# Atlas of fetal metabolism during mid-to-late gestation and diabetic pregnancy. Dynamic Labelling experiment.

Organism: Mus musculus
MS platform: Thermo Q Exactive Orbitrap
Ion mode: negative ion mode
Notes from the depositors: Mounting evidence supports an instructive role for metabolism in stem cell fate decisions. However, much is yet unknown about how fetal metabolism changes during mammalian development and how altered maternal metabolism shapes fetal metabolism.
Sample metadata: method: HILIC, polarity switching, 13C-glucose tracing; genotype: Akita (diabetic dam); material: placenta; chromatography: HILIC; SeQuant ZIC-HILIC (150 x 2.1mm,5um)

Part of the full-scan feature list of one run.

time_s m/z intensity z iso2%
515 348.0239 5.2e4 - -
515 582.1193 4.0e4 - -
515 328.9356 3.8e4 - -
515 202.1182 3.7e4 - -
515 610.1624 3.1e4 - -
515 276.8938 2.9e4 - -
515 174.9164 1.8e4 - -
515 190.9711 1.7e4 - -
515 239.0583 1.5e4 - -
515 138.0544 1.1e4 - -
519 133.0084 1.4e5 - -
519 260.8911 1.0e5 - -
519 467.0320 7.3e4 - -
519 133.0058 4.2e4 - -
519 565.0091 4.0e4 - -
519 236.8725 3.5e4 - -
519 137.0231 3.2e4 - -
519 340.8568 3.0e4 - -
519 274.9536 2.2e4 - -
522 314.9638 9.2e4 - -
522 238.9090 8.5e4 - -
522 306.0820 7.3e4 - -
522 80.0102 3.5e4 - -
522 276.8649 2.6e4 - -
522 380.8493 2.2e4 - -
522 167.9428 1.9e4 - -
522 686.1561 1.8e4 - -
522 498.9377 1.8e4 - -
522 298.8758 1.8e4 - -
522 721.0939 1.5e4 - -
525 236.9865 1.8e5 - -
525 504.0816 1.5e5 - -
525 293.0451 1.2e5 - -
525 285.0176 7.8e4 - -
525 198.9994 6.8e4 - -
525 143.0444 5.9e4 - -
525 294.0483 4.7e4 - -
525 526.0631 4.6e4 - -
525 272.0876 4.6e4 - -
525 235.9901 4.0e4 - -
525 358.8676 3.6e4 - -
525 408.9898 3.5e4 - -
525 478.8259 2.6e4 - -
525 160.9603 2.3e4 - -
525 500.8072 1.7e4 - -
525 114.9566 1.5e4 - -
529 215.0313 2.0e5 - -
529 319.0420 1.5e5 - -
529 117.0177 1.4e5 - -
529 601.1356 1.4e5 1 -
529 234.9123 1.3e5 - -
529 75.0072 1.3e5 - -
529 125.0227 1.2e5 - -
529 228.9951 1.1e5 - -
529 320.9953 1.1e5 - -
529 366.1068 1.1e5 - -
529 228.0474 9.3e4 - -
529 241.0289 8.8e4 - -
529 141.0177 8.7e4 - -
529 252.9230 8.7e4 - -
529 99.0072 7.7e4 - -
529 425.1278 7.6e4 1 -
529 217.0283 6.5e4 - -
529 342.9771 6.3e4 - -
529 159.0282 6.3e4 - -
529 444.0891 6.1e4 - -
529 221.0108 5.9e4 - -
529 208.0164 5.8e4 - -
529 157.0101 5.7e4 - -
529 219.0471 5.5e4 - -
529 360.0088 5.5e4 - -
529 282.0324 5.0e4 - -
529 308.0972 5.0e4 - -
529 177.0388 4.6e4 - -
529 348.9535 4.4e4 - -
529 97.0279 3.9e4 - -
529 320.0738 3.8e4 - -
529 312.8897 3.8e4 - -
529 302.9848 3.6e4 - -
529 205.0509 3.4e4 - -
529 265.1468 3.3e4 - -
529 398.1284 2.8e4 - -
529 83.0123 2.7e4 - -
529 294.8790 1.9e4 - -
529 295.9651 1.8e4 - -
529 296.0549 1.8e4 - -
529 145.0126 1.6e4 - -
529 100.0024 1.3e4 - -
532 289.1141 1.9e5 - -
532 152.9846 1.2e5 - -
532 221.0651 6.7e4 - -
532 605.1906 4.6e4 - -
532 360.9690 2.9e4 - -
532 281.0865 2.9e4 - -
532 421.0733 2.2e4 - -
532 321.0484 2.0e4 - -
532 94.9822 1.8e4 - -
532 156.0650 1.4e4 - -
532 235.9119 1.3e4 - -
536 383.1177 1.3e5 1 -
536 168.9891 1.2e5 - -
536 426.0628 9.9e4 - -
536 405.0995 9.4e4 1 -
536 158.9424 5.8e4 - -
536 262.9926 5.3e4 - -
536 443.1385 4.6e4 - -
536 171.9991 3.4e4 - -
536 528.0597 1.7e4 - -
536 322.0521 1.7e4 - -
536 173.0442 1.5e4 - -
536 201.9847 1.5e4 - -
539 111.0184 1.6e5 - -
539 522.0392 1.1e5 1 -
539 283.5240 9.6e4 - -
539 453.0184 9.3e4 - -
539 285.0291 9.0e4 - -
539 402.0787 8.4e4 - -
539 609.0083 7.8e4 - -
539 685.0034 7.1e4 - -
539 706.9852 6.9e4 - -
539 535.0344 6.7e4 - -
539 593.0471 5.8e4 - -
539 590.0366 4.1e4 - -
539 216.9797 4.1e4 - -
539 259.0116 3.7e4 - -
539 240.8884 2.9e4 - -
539 630.9905 2.8e4 - -
539 728.9678 2.8e4 - -
539 196.9274 2.7e4 - -
539 294.0275 2.5e4 - -
539 603.0008 2.4e4 - -
543 132.0286 1.9e5 1 -
543 203.1023 1.1e5 - -
543 304.0595 9.7e4 - -
543 469.0424 7.8e4 - -
543 175.0344 6.2e4 - -
543 525.0488 2.3e4 - -
543 313.0334 1.8e4 - -
543 170.0807 1.4e4 - -
543 108.0439 1.2e4 - -
543 338.8682 1.0e4 - -
546 536.0662 1.4e5 - -
546 209.0288 1.3e5 - -
546 258.9908 4.7e4 - -
546 200.9849 3.3e4 - -
546 351.0554 2.5e4 - -
546 387.1064 2.5e4 - -
546 170.1000 1.8e4 - -
546 181.0220 1.7e4 - -
546 207.9356 1.0e4 - -
549 180.5203 1.8e5 - -
549 406.0128 1.5e5 - -
549 282.0832 1.4e5 - -
549 482.0073 9.7e4 - -
549 175.0232 9.3e4 - -
549 281.0032 7.7e4 - -
549 150.0404 7.6e4 - -
549 503.9892 6.1e4 - -
549 427.9944 5.7e4 - -
549 440.0260 5.1e4 - -
549 525.9710 4.5e4 - -
549 547.9527 3.6e4 - -
549 400.0047 3.4e4 - -
549 300.8834 3.1e4 - -
549 460.0258 2.8e4 - -
549 421.9865 2.6e4 - -
549 263.0405 2.3e4 - -
549 90.5126 1.9e4 - -
549 118.9970 1.6e4 - -
549 199.0054 1.4e4 - -
549 169.0855 1.2e4 - -
549 111.0435 1.0e4 - -
553 262.0314 1.7e5 1 19
553 349.0525 8.0e4 - -
553 198.9994 6.8e4 - -
553 383.9986 6.8e4 - -
553 336.9984 3.4e4 - -
553 138.9786 3.0e4 - -
553 212.9532 2.5e4 - -
553 356.9976 2.4e4 - -
553 286.0119 2.2e4 - -
553 411.0877 1.9e4 - -
553 168.9796 1.8e4 - -
553 168.0566 1.3e4 - -
553 199.0961 1.2e4 - -
553 291.1988 1.1e4 - -
553 81.0443 1.0e4 - -
553 125.0956 9.5e3 - -
556 298.0224 2.7e4 - -
556 226.0377 2.2e4 - -
556 340.8758 1.1e4 - -
556 140.9849 1.1e4 - -
556 167.0522 1.1e4 - -
556 116.9328 1.1e4 - -
560 275.0872 1.9e5 - -
560 187.1073 1.2e5 - -
560 549.9499 9.4e4 - -
560 313.1701 8.5e4 - -
560 323.0272 8.4e4 - -
560 424.9752 6.4e4 - -
560 189.1141 3.2e4 - -
560 625.9455 3.1e4 - -
560 446.9566 3.0e4 - -
560 647.9264 2.9e4 - -
560 263.1601 2.9e4 - -
560 571.9317 2.8e4 - -
560 329.1315 2.4e4 - -
560 669.9088 2.2e4 - -
560 318.0928 2.1e4 - -
560 307.9939 1.9e4 - -
560 158.9234 1.6e4 - -
560 347.9860 1.3e4 - -
560 293.1342 1.3e4 - -
560 131.0698 1.2e4 - -
560 103.0385 9.9e3 - -
564 335.1560 6.5e4 - -
564 308.9770 5.7e4 - -
564 317.0976 5.4e4 - -
564 210.9999 4.1e4 - -
564 271.9989 3.9e4 - -
564 370.8705 2.3e4 - -
564 156.9426 2.3e4 - -
564 280.8810 2.2e4 - -
564 312.9128 2.1e4 - -
564 258.9023 2.1e4 - -
564 238.9278 2.0e4 - -
564 209.0893 1.6e4 - -
564 267.9568 1.6e4 - -
564 298.9123 1.4e4 - -
564 386.8448 1.3e4 - -
564 320.8733 1.1e4 - -
567 128.0337 1.6e5 - -
567 224.9144 1.1e5 - -
567 190.0342 9.1e4 - -
567 173.9559 5.8e4 - -
567 294.9023 5.7e4 - -
567 264.9072 4.7e4 - -
567 304.8996 4.0e4 - -
567 198.9351 3.9e4 - -
567 155.9453 3.7e4 - -
567 310.8763 3.4e4 - -
567 763.1877 2.4e4 - -
567 261.0717 2.4e4 - -
567 350.8684 2.3e4 - -
567 400.8666 2.2e4 - -
567 288.0825 2.1e4 - -
567 145.0500 1.6e4 - -
567 145.0966 1.1e4 - -
567 221.0652 9.2e3 - -
567 436.8426 8.6e3 - -
571 687.1934 5.6e4 1 -
571 73.9136 3.0e4 - -
571 567.1513 2.7e4 - -
571 277.9235 2.5e4 - -
571 545.1699 2.4e4 - -
571 268.9233 2.1e4 - -
571 587.1802 2.0e4 - -
571 292.8903 1.8e4 - -
571 589.1334 1.8e4 - -
571 220.9171 1.7e4 - -
571 991.4867 1.4e4 - -
571 671.2316 1.4e4 - -
571 416.8407 1.1e4 - -
571 156.9503 1.0e4 - -
571 142.9970 9.6e3 - -
571 268.9001 7.1e3 - -
574 232.9233 1.6e5 - -
574 742.0652 1.5e5 1 -
574 162.9589 1.3e5 - -
574 188.9378 1.2e5 - -
574 309.5052 9.3e4 - -
574 204.9118 6.8e4 - -
574 274.1398 6.6e4 - -
574 244.9045 5.4e4 - -
574 206.9485 5.2e4 - -
574 334.8947 5.1e4 - -
574 338.0648 3.5e4 - -
574 312.0100 2.6e4 - -
574 256.9255 2.0e4 - -
574 237.9309 1.8e4 - -
574 377.9812 1.7e4 - -
574 236.9201 1.5e4 - -
574 194.9385 1.5e4 - -
574 234.9198 1.2e4 - -
574 290.0280 9.9e3 - -
574 360.8860 9.3e3 - -
574 105.0542 8.2e3 - -
577 228.9305 1.9e5 - -
577 208.9331 7.0e4 - -
577 286.9107 3.7e4 - -
577 216.9328 3.1e4 - -
577 150.9608 2.2e4 - -
577 233.9229 2.2e4 - -
577 320.8939 2.1e4 - -
577 288.9078 1.7e4 - -
577 166.0598 1.6e4 - -
577 144.9738 1.4e4 - -
577 280.9018 1.3e4 - -
577 260.9277 1.3e4 - -
577 314.8848 1.2e4 - -
577 221.1533 1.2e4 - -
581 210.9709 1.6e5 - -
581 206.9661 1.0e5 - -
581 287.9521 6.8e4 - -
581 138.9859 4.7e4 - -
581 228.9481 4.7e4 - -
581 110.9684 3.2e4 - -
581 767.2422 1.6e4 - -
581 197.9564 1.1e4 - -
581 137.9895 1.1e4 - -
581 254.9180 9.4e3 - -
584 303.0820 1.5e5 - -
584 236.0220 1.4e5 - -
584 285.0717 9.7e4 - -
584 270.9379 6.4e4 - -
584 105.0177 5.4e4 - -
584 681.0692 3.5e4 - -
588 288.9580 1.9e5 - -
588 665.0650 1.1e5 - -
588 332.0292 1.0e5 - -
588 366.9349 8.5e4 - -
588 478.0850 7.0e4 - -
588 138.9690 6.9e4 - -
588 318.0927 5.4e4 - -
588 262.9618 4.4e4 - -
588 610.0537 4.1e4 - -
588 294.0343 4.1e4 - -
588 313.0027 4.0e4 - -
588 204.9975 4.0e4 - -
588 158.0806 3.1e4 - -
588 166.9734 2.8e4 - -
588 116.9813 2.0e4 - -
588 868.2904 1.7e4 - -
588 155.1061 1.4e4 - -
588 224.0816 1.2e4 - -
588 150.0003 1.1e4 - -
588 136.0387 1.1e4 - -
588 208.0964 1.1e4 - -
591 306.0749 1.5e5 - -
591 649.0971 1.3e5 - -
591 775.0565 1.3e5 1 -
591 296.0621 9.5e4 - -
591 275.0872 9.3e4 - -
591 667.0618 5.8e4 1 63
591 162.9561 5.7e4 - -
591 671.0788 5.6e4 - -
591 254.0770 5.5e4 - -
591 797.0383 5.4e4 1 -
591 851.0442 5.1e4 - -
591 291.0821 5.1e4 - -
591 693.0622 5.0e4 - -
591 829.0597 4.4e4 - -
591 699.0697 4.2e4 - -
591 143.0445 3.6e4 - -
591 429.0257 3.1e4 - -
591 326.0416 2.9e4 - -
591 873.0291 2.9e4 - -
591 398.0140 2.6e4 - -
591 152.9846 2.2e4 - -
591 215.0546 1.9e4 - -
591 125.8987 1.7e4 - -
591 269.2111 1.6e4 - -
591 185.1167 1.4e4 - -
591 205.1583 1.2e4 - -
591 156.1013 1.2e4 - -
591 144.0650 1.0e4 - -
591 221.1169 1.0e4 - -
594 827.2643 2.0e5 1 12
594 554.1205 1.9e5 - -
594 319.5649 1.2e5 - -
594 194.9353 7.6e4 - -
594 238.8900 6.4e4 - -
594 98.9627 6.2e4 - -
594 97.9579 5.7e4 - -
594 819.0198 4.5e4 - -
594 134.9144 4.0e4 - -
594 308.0465 4.0e4 - -
594 297.0812 3.4e4 - -
594 300.8644 2.5e4 - -
594 380.0136 2.5e4 - -
594 145.0498 2.3e4 - -
594 120.9362 2.2e4 - -
594 96.9542 1.9e4 - -
594 168.0284 1.6e4 - -
594 144.1095 1.6e4 - -
594 184.0602 1.3e4 - -
594 172.9910 1.2e4 - -
594 155.0697 1.2e4 - -
594 122.0313 1.1e4 - -
594 177.0905 1.1e4 - -
594 297.2422 1.0e4 - -
594 139.0496 9.3e3 - -
598 158.9329 1.8e5 - -
598 224.9049 1.4e5 - -
598 139.0054 1.1e5 - -
598 260.8721 1.0e5 - -
598 264.8977 5.8e4 - -
598 395.0857 4.9e4 - -
598 243.0609 4.8e4 - -
598 238.8995 4.6e4 - -
